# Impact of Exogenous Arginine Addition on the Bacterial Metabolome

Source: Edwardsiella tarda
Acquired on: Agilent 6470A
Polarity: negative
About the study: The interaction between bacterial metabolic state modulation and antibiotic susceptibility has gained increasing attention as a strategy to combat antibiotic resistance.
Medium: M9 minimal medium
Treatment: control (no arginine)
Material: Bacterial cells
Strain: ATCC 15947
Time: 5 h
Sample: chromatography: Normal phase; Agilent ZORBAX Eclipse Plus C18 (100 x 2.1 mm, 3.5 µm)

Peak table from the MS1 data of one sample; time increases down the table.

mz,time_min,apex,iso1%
272.980,5.53,1.3e6,-
265.030,5.53,1.1e6,-
168.991,5.53,8.7e5,-
243.048,5.53,8.3e5,-
215.092,5.53,7.4e5,-
327.121,5.53,6.6e5,-
149.002,5.53,5.1e5,-
249.035,5.53,4.8e5,-
271.047,5.53,4.8e5,-
277.122,5.54,2.9e6,-
143.070,5.54,1.7e6,-
319.133,5.54,1.4e6,-
600.337,5.54,1.1e6,-
355.110,5.54,6.6e5,-
419.157,5.55,4.5e6,21
359.125,5.55,1.6e6,-
530.283,5.55,1.4e6,-
541.335,5.55,1.3e6,-
828.440,5.55,1.1e6,51
365.138,5.55,9.5e5,-
429.235,5.55,7.4e5,-
301.054,5.55,5.1e5,-
465.233,5.55,5.0e5,-
614.352,5.56,2.1e6,-
868.440,5.56,2.0e6,96
371.230,5.56,1.7e6,-
299.078,5.56,1.5e6,-
1060.495,5.56,8.0e5,-
328.151,5.56,7.6e5,-
759.350,5.56,7.3e5,-
879.431,5.56,6.7e5,91
455.097,5.56,5.8e5,-
378.167,5.56,5.6e5,-
247.003,5.56,5.0e5,-
220.954,5.57,2.3e6,-
311.957,5.57,2.1e6,-
297.978,5.57,2.0e6,-
435.188,5.57,1.7e6,-
147.044,5.57,1.5e6,-
249.957,5.57,1.3e6,-
215.013,5.57,1.0e6,-
498.293,5.57,9.6e5,-
189.017,5.57,9.2e5,-
431.168,5.57,8.5e5,-
387.988,5.57,7.4e5,-
217.107,5.57,7.2e5,-
558.255,5.57,6.9e5,-
243.066,5.57,6.8e5,-
175.039,5.57,6.3e5,-
191.034,5.57,5.8e5,-
168.029,5.57,5.8e5,-
125.001,5.57,4.8e5,-
142.991,5.58,2.8e6,-
739.332,5.58,2.2e6,45
343.116,5.58,1.5e6,-
328.224,5.58,7.5e5,-
153.018,5.58,5.6e5,-
185.006,5.58,5.1e5,-
1213.941,5.58,4.9e5,-
384.142,5.59,4.3e6,18
287.078,5.59,1.8e6,-
178.050,5.59,1.8e6,-
185.027,5.59,1.2e6,-
195.007,5.59,1.2e6,-
303.913,5.59,8.5e5,-
406.124,5.59,8.4e5,-
340.223,5.59,8.1e5,-
312.156,5.59,7.8e5,-
414.153,5.59,7.2e5,-
403.076,5.59,6.2e5,-
218.049,5.59,5.9e5,-
255.052,5.60,4.9e6,13
197.042,5.60,3.2e6,-
436.135,5.60,1.6e6,-
1060.547,5.60,1.4e6,56
722.338,5.60,1.4e6,-
239.014,5.60,1.3e6,-
171.006,5.60,1.1e6,-
529.767,5.60,1.0e6,-
330.203,5.60,9.3e5,-
158.986,5.60,9.3e5,-
785.360,5.60,8.8e5,87
386.158,5.60,6.4e5,-
241.108,5.60,5.8e5,-
241.119,5.60,5.8e5,-
192.992,5.60,5.5e5,-
151.039,5.61,2.1e6,-
300.192,5.61,1.9e6,-
468.161,5.61,1.5e6,-
397.245,5.61,7.8e5,-
224.056,5.61,7.3e5,-
500.272,5.61,6.9e5,-
314.208,5.62,4.2e6,15
1153.552,5.62,3.3e6,70
451.146,5.62,1.6e6,-
477.235,5.62,1.4e6,-
254.101,5.62,1.4e6,-
113.059,5.62,1.3e6,-
357.214,5.62,1.2e6,-
1175.534,5.62,9.9e5,67
